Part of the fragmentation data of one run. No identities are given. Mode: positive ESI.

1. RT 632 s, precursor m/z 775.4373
117.0688=94;
133.0593=16;
157.0936=100;
173.0654=13;
175.1026=81;
176.1034=20;
177.0809=18;
192.1256=14;
215.1250=38;
219.1236=18;
233.1356=66;
238.1046=14;
273.1396=16;
291.1666=18;
327.1489=19;
363.1354=24;
399.1888=15;
407.2270=15;
415.1791=15;
435.1839=13;
545.2775=13;
552.7841=15;
579.2738=15;
593.2865=16;
621.3042=16;
637.3060=13;
697.3182=14;
769.3904=14

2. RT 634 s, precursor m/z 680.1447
117.0684=2;
233.1357=3;
337.0497=52;
338.0527=10;
365.0757=100;
366.0805=26;
367.0824=3

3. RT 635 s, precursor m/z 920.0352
115.0514=43;
117.0689=63;
157.0955=95;
161.0864=21;
175.1025=100;
215.1079=51;
216.1054=20;
233.1356=100;
237.1179=29;
244.1240=28;
273.1371=38;
277.1584=24;
291.1665=57;
293.1511=20;
302.1581=36;
313.1474=23;
349.2021=22;
407.2369=39;
408.2532=24;
495.7827=25;
505.2384=23;
549.2776=20;
564.2852=24;
607.2986=22;
660.3856=24;
723.3784=22;
781.3917=28;
839.4406=28

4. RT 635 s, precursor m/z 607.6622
117.0690=75;
133.0575=20;
157.0956=22;
175.1000=100;
177.1140=20;
216.8852=23;
226.9120=55;
233.1353=69;
234.1357=21;
244.1235=23;
331.1559=35;
337.0505=72;
349.1986=22;
366.0874=29;
371.1864=26;
389.1855=32;
408.7036=22;
409.1997=31;
438.2183=51;
447.2197=51;
448.2250=20;
467.2338=48;
469.2424=44;
505.2503=98;
539.2354=21;
545.2761=21;
563.2842=93;
564.2742=20

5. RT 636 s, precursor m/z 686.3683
99.0594=16;
115.0542=31;
117.0680=70;
133.0630=16;
157.0932=43;
159.1109=18;
175.1014=68;
215.1056=20;
233.1350=100;
273.1408=23;
291.1664=30;
331.1553=15;
333.1349=18;
349.1982=16;
361.1618=18;
369.1906=31;
371.1779=23;
389.1873=17;
405.1814=30;
446.2151=16;
447.2184=32;
505.2571=25;
507.2404=28;
521.2486=18;
563.2891=22;
607.2971=16;
623.2932=15;
651.3301=28

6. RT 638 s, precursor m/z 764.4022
99.0620=29;
101.0732=29;
115.0519=37;
117.0677=100;
133.0611=37;
157.0936=66;
159.1116=23;
175.1019=87;
177.0855=19;
195.0852=20;
206.1083=27;
215.1273=25;
233.1364=70;
234.1363=22;
291.1694=41;
337.0488=24;
349.1938=21;
379.1944=22;
405.1728=21;
421.1747=19;
463.2117=22;
505.2505=25;
596.2772=20;
709.3489=24;
753.3644=28;
762.4156=26;
762.7443=19;
764.4020=24

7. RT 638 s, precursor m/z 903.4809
117.0680=59;
157.0930=29;
175.1024=55;
186.0899=36;
215.1071=24;
233.1356=35;
244.1250=27;
273.1394=29;
331.1702=24;
331.6765=17;
360.1870=27;
371.1777=15;
389.1939=28;
447.2267=35;
505.2499=28;
506.2641=16;
563.2842=29;
621.3157=38;
679.3524=51;
737.3785=45;
738.3864=19;
795.4194=25;
853.4417=18;
900.0029=80;
900.4976=100;
901.0015=60;
901.5028=36;
903.4771=97

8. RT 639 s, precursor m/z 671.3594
108.0628=16;
115.0525=49;
117.0677=53;
133.0617=28;
157.0951=46;
165.0709=17;
175.1022=100;
176.1015=17;
186.0884=19;
191.0931=20;
197.0778=17;
233.1398=47;
291.1673=49;
331.1569=20;
349.1996=17;
388.1730=17;
405.1805=36;
417.1952=22;
419.1923=21;
447.2186=32;
463.2168=19;
475.7311=19;
505.2538=30;
579.2816=28;
607.3049=18;
621.3163=21;
632.3377=21;
637.3100=25

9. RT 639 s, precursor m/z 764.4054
115.0526=26;
117.0676=100;
118.0715=22;
157.0933=68;
175.1018=74;
177.0836=20;
186.0919=27;
197.0777=26;
201.0941=16;
215.1264=25;
233.1354=99;
239.1070=17;
283.1293=17;
291.1705=34;
337.0482=32;
349.2019=28;
421.1708=23;
445.2048=20;
447.2213=18;
483.2354=18;
493.2156=18;
535.2559=18;
545.2785=19;
623.3106=17;
651.3247=16;
762.0764=23;
762.4218=16;
764.4006=25

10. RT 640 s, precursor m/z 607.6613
115.0516=14;
117.0678=73;
157.0928=42;
175.1019=67;
186.0922=42;
215.1051=26;
226.9121=15;
233.1358=59;
244.1239=23;
273.1409=18;
291.1683=35;
313.1465=25;
337.0495=21;
351.1631=16;
371.1813=19;
389.1856=65;
409.1995=14;
438.2172=15;
438.7181=22;
447.2202=100;
448.2234=35;
487.2473=16;
496.2479=16;
503.2361=20;
505.2538=57;
506.2580=18;
545.2837=14;
563.2856=54

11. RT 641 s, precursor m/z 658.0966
117.0699=44;
133.0597=23;
175.1020=100;
215.1217=18;
216.8815=15;
233.1317=41;
291.1702=21;
309.1428=14;
337.0434=23;
361.1611=14;
366.6682=16;
371.1667=15;
419.2039=14;
420.1995=15;
433.2070=14;
467.2330=20;
477.2202=27;
505.2504=20;
506.2581=15;
533.2513=19;
535.2502=14;
542.2498=20;
549.2678=16;
563.2830=16;
607.2805=15;
621.3201=31;
623.3091=14;
651.3182=16

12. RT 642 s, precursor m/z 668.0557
99.0620=15;
115.0517=16;
117.0673=77;
118.0698=14;
157.0926=46;
175.1017=83;
176.1033=14;
186.0933=14;
215.1292=18;
226.9130=14;
233.1338=100;
244.1217=26;
291.1669=41;
302.1533=15;
349.2020=14;
365.0730=20;
389.1866=27;
405.1812=18;
433.2079=14;
446.2157=16;
447.2232=31;
463.2107=15;
505.2537=33;
521.2438=23;
562.2785=13;
563.2906=16;
621.3253=24;
637.3049=24

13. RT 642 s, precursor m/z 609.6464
117.0671=12;
175.1041=11;
186.0896=22;
197.0823=6;
233.1344=17;
251.1438=6;
273.1376=7;
291.1685=7;
313.1461=13;
331.1541=14;
337.0460=15;
371.1816=8;
380.1739=7;
389.1855=34;
390.1857=7;
409.1981=15;
438.2159=12;
438.7178=7;
445.2032=6;
447.2219=26;
448.2220=8;
487.2395=7;
503.2325=7;
505.2536=20;
506.2572=7;
563.2828=17;
564.2894=9;
609.6480=100

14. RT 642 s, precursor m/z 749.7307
87.0263=24;
99.0605=24;
115.0548=27;
117.0670=72;
133.0648=39;
157.0918=69;
159.1104=19;
175.1017=100;
177.0838=32;
197.0785=44;
231.1118=22;
233.1333=70;
238.1084=19;
244.1257=26;
283.1220=18;
291.1667=38;
347.1501=18;
389.1852=30;
396.1679=23;
419.2044=21;
435.1924=20;
449.2000=28;
463.2093=18;
505.2501=28;
695.3357=18;
709.3627=17;
747.4114=19;
749.7316=39

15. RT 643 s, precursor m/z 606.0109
115.0519=20;
117.0680=44;
157.0943=30;
175.1023=100;
186.0935=51;
233.1345=70;
244.1211=20;
273.1385=18;
291.1644=20;
313.1465=26;
331.1557=38;
337.0391=18;
342.1584=19;
351.1709=18;
365.0746=19;
380.1851=24;
389.1881=90;
438.2152=35;
445.2046=23;
447.2221=79;
448.2208=30;
467.2329=28;
496.2484=22;
505.2520=94;
506.2519=20;
561.2740=20;
563.2848=67;
564.2889=20

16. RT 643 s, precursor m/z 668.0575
99.0610=16;
115.0519=30;
117.0673=80;
133.0618=20;
157.0942=41;
175.1015=100;
176.1052=16;
186.0897=19;
191.0953=15;
215.1303=24;
226.9129=17;
233.1356=82;
291.1679=25;
347.1469=24;
349.1993=15;
389.1881=30;
405.1791=33;
433.2077=15;
446.2061=16;
447.2197=45;
463.2095=22;
505.2530=40;
521.2426=19;
535.2551=15;
563.2875=30;
564.2844=17;
579.2764=23;
621.3155=29

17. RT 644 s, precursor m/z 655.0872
108.0722=4;
115.0605=4;
117.0780=13;
157.1060=7;
175.1161=14;
186.1042=3;
205.1227=2;
226.9333=3;
233.1526=7;
234.1599=5;
259.1451=2;
288.1652=3;
291.1918=4;
337.0756=100;
338.0800=84;
339.0822=18;
349.2293=2;
389.2176=5;
407.2628=2;
424.2382=3;
453.2572=2;
505.2990=4;
535.2985=4;
563.3366=4;
593.3479=4;
594.3393=3;
621.3658=5;
651.3737=5

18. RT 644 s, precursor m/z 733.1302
87.0318=15;
99.0685=35;
115.0620=25;
117.0777=61;
133.0723=37;
157.1074=29;
158.1104=17;
175.1145=89;
177.0978=23;
186.1079=26;
215.1461=14;
226.9317=16;
233.1539=100;
234.1589=14;
249.1476=14;
259.1460=19;
291.1919=35;
301.1722=15;
347.1750=19;
349.2260=23;
391.1956=18;
407.2634=23;
410.2301=22;
449.2327=18;
477.2619=19;
570.3156=15;
579.3196=15;
637.3640=14

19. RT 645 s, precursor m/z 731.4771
87.0332=17;
115.0640=35;
117.0782=93;
118.0799=15;
133.0715=33;
151.0784=12;
157.1070=24;
159.1215=13;
173.1000=14;
175.1142=100;
176.1174=18;
177.0942=15;
191.1108=13;
215.1419=17;
233.1520=88;
234.1553=17;
235.1345=15;
239.1342=12;
349.2228=16;
375.2006=14;
391.1902=14;
419.2196=13;
453.2597=23;
463.2473=19;
487.8000=12;
534.2850=12;
565.3050=15;
709.4202=12

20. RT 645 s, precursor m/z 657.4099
99.0657=21;
115.0625=42;
117.0773=82;
157.1056=30;
172.0916=30;
175.1139=100;
186.1070=31;
233.1528=72;
244.1472=27;
291.1956=31;
331.1807=20;
337.0790=35;
338.0798=22;
361.1895=20;
371.2119=19;
389.2177=37;
419.2263=37;
429.2518=20;
447.2546=49;
453.2582=19;
477.2680=49;
482.7713=23;
505.2896=58;
535.3024=25;
563.3284=26;
593.3481=26;
621.3640=26;
651.3737=31

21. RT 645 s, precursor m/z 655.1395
99.0776=2;
108.0838=2;
115.0701=4;
117.0872=10;
157.1177=6;
175.1299=14;
233.1712=12;
273.1865=3;
291.2120=5;
337.1023=100;
338.1061=88;
339.1085=12;
340.1118=3;
361.2174=3;
366.2241=3;
389.2476=3;
407.2970=2;
419.2594=3;
424.2693=2;
447.2886=5;
477.3077=4;
505.3326=3;
535.3423=3;
536.3577=2;
563.3717=5;
593.3864=5;
621.4156=4;
651.4272=5

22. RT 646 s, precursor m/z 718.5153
115.0713=80;
117.0890=100;
133.0833=19;
157.1175=44;
175.1292=100;
176.1317=27;
180.1016=15;
215.1456=24;
226.9472=19;
230.1443=16;
233.1711=61;
234.1714=16;
251.1722=16;
291.2148=36;
331.2427=18;
337.1007=34;
349.2569=19;
355.2299=19;
391.2308=22;
400.2735=19;
419.2594=32;
453.2927=15;
458.3419=20;
465.3360=15;
491.3026=18;
511.3324=15;
637.4244=19;
673.4238=17

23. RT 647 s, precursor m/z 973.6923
147.0962=9;
160.1393=8;
175.1267=16;
215.1637=11;
233.1747=14;
244.1648=10;
259.1751=8;
281.1933=12;
291.2188=13;
302.2015=20;
320.7452=8;
379.2627=12;
420.8851=10;
488.8739=11;
490.8580=10;
505.3330=13;
549.3790=9;
593.3967=10;
767.5226=11;
826.5561=11;
857.7341=8;
917.3673=9;
965.6791=12;
970.7169=41;
971.1040=10;
971.2031=20;
972.1735=9;
973.6967=100

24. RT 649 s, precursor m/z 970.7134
87.0386=23;
117.0847=75;
157.1185=51;
159.1362=35;
175.1298=66;
204.1471=27;
215.1597=22;
216.9251=20;
226.1608=20;
230.1524=32;
233.1705=44;
244.1620=21;
251.1848=23;
291.2153=40;
321.2324=22;
352.9016=20;
357.7738=40;
372.7473=21;
414.3189=20;
469.3252=27;
492.3202=29;
505.3324=19;
621.4288=25;
651.4275=21;
762.5638=23;
793.5269=23;
962.1783=29;
970.7073=100

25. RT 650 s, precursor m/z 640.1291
99.0761=30;
115.0715=58;
117.0861=59;
157.1159=39;
158.9628=21;
175.1297=100;
179.1129=34;
186.1229=25;
208.1310=22;
215.1431=23;
233.1711=59;
291.2165=31;
337.1029=33;
365.1332=28;
371.2363=33;
375.2258=31;
389.2502=36;
391.2649=20;
433.2744=57;
447.2874=32;
489.3122=27;
491.3110=46;
505.3317=20;
518.3429=34;
547.3461=23;
563.3732=39;
607.4164=23;
638.5132=20

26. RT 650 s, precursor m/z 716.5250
115.0718=18;
117.0862=74;
133.0817=24;
157.1202=58;
159.1328=17;
175.1286=100;
177.1090=15;
201.1245=14;
215.1548=22;
223.1371=19;
233.1708=48;
234.1771=16;
291.2138=29;
325.2234=14;
349.2578=16;
355.2273=16;
361.2281=17;
407.2960=15;
419.2611=15;
505.3247=20;
535.3445=14;
549.3640=16;
556.5267=24;
557.5231=15;
577.3748=14;
593.3785=17;
637.4064=15;
651.4322=14

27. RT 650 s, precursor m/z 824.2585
87.0389=13;
99.0750=24;
115.0706=12;
117.0870=80;
133.0821=16;
157.1197=54;
159.1349=17;
173.0969=12;
175.1301=100;
176.1366=10;
177.1086=11;
191.1201=17;
195.1104=10;
197.1104=15;
215.1605=17;
219.1581=12;
221.1407=21;
231.1523=15;
233.1727=54;
235.1531=13;
291.2072=20;
297.1892=13;
349.2561=11;
465.3326=18;
484.3004=12;
782.5007=10;
822.5782=15;
824.2617=17

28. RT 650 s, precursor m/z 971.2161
99.0742=29;
115.0701=22;
117.0904=28;
157.1179=48;
158.1258=32;
159.1343=58;
175.1272=80;
176.1322=27;
177.1099=24;
186.1168=36;
226.9556=23;
233.1731=86;
242.1933=21;
273.1820=60;
299.7359=23;
320.7473=25;
322.2188=31;
360.7545=21;
407.3037=21;
447.2884=23;
474.3558=27;
505.3305=21;
566.8875=38;
593.3776=22;
622.4171=24;
651.4323=54;
968.6208=22;
971.2180=100

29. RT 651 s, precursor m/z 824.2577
87.0424=19;
99.0750=15;
115.0724=24;
117.0858=81;
157.1158=54;
158.1255=19;
159.1378=22;
175.1305=100;
177.1074=15;
192.1542=14;
216.9170=15;
223.1504=15;
233.1711=87;
234.1753=16;
274.2149=16;
291.2140=41;
331.2232=14;
357.2154=14;
371.2301=15;
407.3070=25;
460.2887=17;
485.3153=17;
534.3267=14;
575.8757=16;
581.3695=18;
737.5134=17;
741.4929=17;
824.2648=18

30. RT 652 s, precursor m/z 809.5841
87.0415=21;
99.0767=52;
100.0816=12;
115.0703=37;
117.0851=47;
157.1195=54;
175.1294=100;
176.1341=12;
191.1261=13;
192.1553=13;
215.1448=13;
215.1657=12;
231.1415=13;
233.1702=61;
239.1419=15;
249.1667=14;
273.1985=23;
283.1711=11;
291.2166=37;
337.1136=13;
341.2194=13;
349.1789=14;
349.2598=11;
393.2538=12;
542.3299=12;
545.3619=11;
697.4254=13;
725.4595=12

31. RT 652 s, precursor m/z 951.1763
99.0776=20;
101.0887=21;
117.0839=29;
157.1185=63;
159.1306=39;
175.1273=33;
233.1736=66;
234.1763=17;
235.1603=21;
273.1830=17;
302.2073=24;
319.7355=19;
331.7333=24;
378.2867=16;
389.2947=20;
407.3000=29;
433.2827=21;
465.3444=18;
491.3219=17;
502.8753=16;
505.3315=21;
505.3740=17;
531.8885=19;
612.4473=20;
724.4854=17;
948.6987=48;
949.2075=39;
951.1815=100

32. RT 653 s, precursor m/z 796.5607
87.0392=10;
99.0754=24;
115.0734=12;
117.0879=46;
133.0815=11;
157.1175=28;
161.1124=10;
175.1297=73;
177.1070=19;
233.1696=27;
239.1434=10;
243.9412=9;
291.2084=10;
349.2607=11;
351.2343=15;
365.1311=100;
366.1375=32;
389.2887=9;
393.2101=9;
403.2394=11;
423.2785=9;
453.3336=28;
454.3354=15;
472.3099=10;
487.3226=10;
563.3563=9;
591.4117=9;
720.5052=14

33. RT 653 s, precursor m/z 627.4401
115.0728=17;
117.0873=52;
157.1182=22;
175.1297=56;
177.1109=21;
186.1184=35;
197.1092=14;
215.1449=16;
233.1712=32;
234.1709=18;
273.1730=12;
274.2088=13;
302.1989=16;
313.1956=14;
337.0936=13;
355.0696=13;
380.2431=26;
389.2495=23;
409.2641=13;
447.2921=53;
469.2967=14;
487.3123=14;
503.3142=15;
505.3354=29;
561.3566=13;
563.3669=27;
621.4211=48;
625.4772=100

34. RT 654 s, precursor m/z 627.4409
87.0385=18;
117.0882=50;
157.1205=29;
175.1281=70;
186.1224=28;
226.9467=21;
233.1686=34;
234.1759=19;
244.1635=18;
291.2110=22;
337.1031=34;
349.1802=18;
371.2339=25;
389.2469=32;
409.2618=19;
409.7666=22;
438.2756=20;
447.2930=27;
496.3263=36;
505.3326=67;
506.3422=22;
527.3242=17;
563.3755=43;
564.3740=20;
565.3494=17;
621.4262=18;
622.4245=20;
625.4740=100

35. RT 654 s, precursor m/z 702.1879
89.0554=28;
101.0914=32;
115.0708=42;
117.0867=100;
157.1193=83;
175.1297=98;
195.1191=27;
226.9522=39;
233.1704=72;
234.1768=34;
253.1600=26;
291.2133=63;
349.2510=33;
365.1325=50;
367.2721=26;
388.2453=31;
389.2542=36;
391.2276=35;
407.2944=28;
445.2757=25;
447.2970=37;
521.3307=26;
535.3441=25;
563.3655=28;
565.3580=33;
665.4424=27;
679.4593=40;
681.4404=29

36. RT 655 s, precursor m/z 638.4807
115.0703=37;
117.0880=92;
157.1183=37;
173.1119=19;
175.1305=97;
197.1085=36;
215.1411=20;
215.1624=21;
226.9459=36;
233.1727=100;
234.1734=33;
235.1608=19;
237.1550=22;
244.1655=42;
273.1805=24;
291.2167=38;
380.2456=18;
389.2501=42;
402.2579=20;
433.2796=42;
447.2897=55;
491.3205=61;
505.3275=32;
549.3651=23;
550.3610=18;
563.3790=40;
607.4004=20;
621.4106=45

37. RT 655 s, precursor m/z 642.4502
87.0397=15;
117.0874=70;
157.1172=34;
175.1282=100;
186.1194=23;
197.1134=20;
215.1414=32;
233.1742=46;
266.1740=17;
273.1826=22;
291.2159=30;
292.2195=16;
313.1922=20;
375.2317=29;
389.2509=52;
409.2660=23;
433.2766=43;
438.2893=22;
447.2873=56;
448.2915=18;
467.8145=15;
489.3118=18;
491.3174=42;
505.3307=41;
549.3660=27;
563.3713=37;
607.4029=21;
621.4120=48

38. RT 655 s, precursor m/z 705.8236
115.0719=4;
117.0868=5;
133.0824=3;
157.1199=6;
175.1295=11;
233.1721=13;
234.1778=2;
365.1335=100;
366.1379=23;
367.1372=3;
389.2504=3;
391.2280=3;
410.2565=3;
446.2796=2;
449.2727=4;
468.2993=2;
505.3353=2;
549.3437=2;
563.3640=3;
621.4202=3;
681.4465=2

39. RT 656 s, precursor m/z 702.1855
115.0729=40;
117.0874=84;
157.1192=39;
159.1325=16;
175.1290=69;
176.1303=13;
186.1214=14;
215.1595=17;
226.9512=13;
233.1723=100;
244.1632=24;
291.2142=35;
362.9247=13;
391.2257=17;
419.2597=18;
447.2890=21;
449.2712=14;
503.3228=14;
505.3336=16;
507.3091=14;
508.3298=13;
563.3789=20;
565.3543=19;
621.4150=16;
623.3873=23;
679.4547=23;
681.4363=16;
695.4498=14

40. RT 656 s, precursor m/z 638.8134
115.0713=34;
117.0882=100;
157.1174=23;
158.9613=17;
173.1189=19;
175.1301=80;
195.1443=25;
197.1116=18;
233.1689=58;
277.1960=18;
291.2128=30;
331.2070=22;
349.2558=20;
375.2255=19;
380.7446=14;
389.2468=22;
409.2649=17;
433.2722=37;
447.2894=40;
467.3032=17;
491.3150=23;
505.3348=47;
549.3587=55;
563.3739=29;
607.3961=26;
608.4007=23;
621.4194=44;
622.4193=18

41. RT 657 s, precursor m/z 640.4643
99.0755=31;
115.0718=39;
117.0871=78;
137.1035=28;
157.1197=46;
175.1296=100;
206.1392=20;
215.1421=37;
233.1703=62;
237.1580=18;
255.1504=16;
266.1785=27;
291.2135=56;
331.2122=17;
337.1042=22;
389.2478=42;
399.2900=16;
402.2561=27;
409.2650=23;
433.2747=49;
447.2902=48;
491.3183=39;
492.3203=20;
505.3348=68;
549.3537=36;
563.3737=30;
607.4065=33;
621.4184=42

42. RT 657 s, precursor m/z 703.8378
99.0751=4;
115.0725=7;
117.0881=12;
157.1185=17;
159.1316=5;
175.1295=33;
177.1089=7;
186.1199=8;
215.1576=7;
226.9492=7;
233.1731=27;
274.1738=6;
291.2130=9;
361.2177=4;
365.1339=100;
366.1389=9;
389.2470=8;
447.2882=8;
449.2730=5;
505.3331=5;
526.3353=6;
535.3448=6;
563.3751=7;
565.3491=5;
618.4531=5;
621.4146=8;
623.3950=8;
679.4603=6

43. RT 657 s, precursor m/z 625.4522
117.0856=69;
157.1016=32;
157.1165=25;
175.1290=89;
186.1217=23;
215.1423=19;
233.1721=94;
291.2134=65;
313.1944=29;
331.2055=42;
342.2282=23;
371.2398=31;
389.2549=86;
409.2578=24;
409.7694=21;
425.3082=24;
438.2777=20;
445.2717=19;
447.2925=100;
467.3071=24;
505.3334=98;
506.3253=31;
525.2870=22;
563.3737=62;
619.4001=22;
621.4140=68;
622.4222=33;
623.4637=56

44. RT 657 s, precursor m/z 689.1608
99.0724=16;
101.0912=17;
115.0700=21;
117.0863=45;
157.1185=45;
159.1407=27;
173.1191=16;
175.1304=100;
215.1371=21;
216.9209=17;
233.1727=61;
291.2140=33;
292.2298=19;
331.2101=16;
347.2003=17;
359.2136=18;
388.2412=18;
405.2346=18;
431.2699=16;
506.3364=23;
549.3531=18;
563.3778=38;
591.3848=19;
637.4034=23;
638.4608=17;
662.4644=17;
679.4592=28;
686.1996=19

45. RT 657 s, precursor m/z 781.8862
99.0785=13;
115.0678=17;
117.0865=100;
157.1188=25;
159.1395=9;
175.1288=57;
195.1467=11;
215.1370=12;
233.1736=69;
267.1846=9;
291.2177=14;
313.2022=10;
349.2562=16;
375.2539=9;
389.2474=9;
426.2579=11;
435.2574=10;
447.3196=9;
479.2841=10;
534.8501=9;
535.3416=12;
565.3538=9;
593.3968=9;
618.4252=12;
627.4084=9;
653.9580=11;
739.4698=9;
779.5226=9

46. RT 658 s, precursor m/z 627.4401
115.0688=26;
117.0882=54;
157.1187=41;
175.1304=38;
186.1219=20;
215.1414=32;
226.9483=20;
233.1710=80;
273.1835=27;
291.2151=17;
302.2055=16;
342.2235=25;
380.2376=15;
389.2495=52;
409.7613=32;
437.7843=16;
438.2819=27;
445.2785=16;
447.2898=87;
448.3001=26;
467.3071=23;
496.3295=22;
505.3350=66;
506.3408=32;
563.3734=100;
564.3795=23;
621.4142=58;
625.4813=69

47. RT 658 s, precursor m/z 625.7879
115.0724=34;
117.0870=100;
157.1196=34;
159.1363=23;
175.1291=79;
186.1213=65;
215.1392=20;
233.1717=92;
234.1707=19;
255.1512=17;
273.1850=20;
291.2102=42;
313.1972=20;
331.2145=20;
349.2554=21;
371.2358=21;
389.2476=70;
429.2818=17;
445.2804=17;
447.2872=76;
448.2904=26;
496.3300=19;
503.3205=18;
505.3360=59;
563.3762=75;
621.4221=51;
622.4174=22;
623.4601=24

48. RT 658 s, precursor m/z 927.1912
115.0733=24;
117.0866=58;
157.1204=34;
159.1350=30;
175.1304=100;
186.1210=25;
215.1429=21;
233.1735=51;
244.1642=32;
262.1938=17;
264.1774=13;
270.7035=18;
273.1826=23;
291.2157=26;
302.7079=20;
309.2210=17;
328.7485=12;
331.2348=15;
389.2643=14;
407.2933=13;
505.3391=13;
563.3759=17;
621.4241=19;
679.4570=21;
732.5447=15;
737.5043=27;
790.5836=14;
927.1924=60

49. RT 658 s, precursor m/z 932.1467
87.0406=11;
99.0783=13;
117.0901=14;
157.1199=29;
175.1301=34;
186.1232=17;
215.1441=19;
233.1713=31;
235.1540=8;
244.1664=18;
273.1841=12;
302.2146=11;
331.2158=9;
369.2483=9;
389.2477=13;
447.2894=30;
505.3464=23;
563.3762=20;
621.4207=23;
679.4564=22;
737.4963=14;
795.5495=16;
796.5468=9;
853.5781=12;
929.1614=94;
929.6735=100;
930.1741=40;
932.1422=87

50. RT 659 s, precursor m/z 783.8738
87.0381=20;
99.0751=42;
117.0867=100;
133.0818=30;
157.1176=79;
159.1330=34;
175.1292=34;
177.1074=36;
186.1231=18;
191.1263=19;
197.1108=21;
219.1575=17;
233.1727=81;
234.1760=28;
253.1667=18;
291.2129=34;
349.2569=26;
369.2443=20;
445.2435=30;
451.2448=19;
461.7886=19;
483.2975=17;
593.3707=17;
623.4053=19;
667.4324=31;
753.4973=35;
782.2088=17;
783.8664=19

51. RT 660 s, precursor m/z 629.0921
117.0861=26;
175.1292=17;
186.1193=25;
197.1082=14;
233.1685=18;
244.1647=24;
273.1856=15;
313.1963=17;
331.2050=12;
337.1056=15;
351.2253=13;
380.2470=12;
389.2528=62;
409.2701=19;
438.2890=19;
447.2889=57;
467.3036=12;
505.3340=54;
506.3347=22;
554.3729=12;
561.3560=13;
563.3753=25;
621.4208=32;
622.4247=26;
625.4731=12;
626.4874=16;
627.4937=74;
629.0905=100

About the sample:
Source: Mus musculus
Mass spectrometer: maXis
Run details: material: feces; strain: C57BL/6NHsd
Title: Letrozole Treated Mice Fecal Metabolome
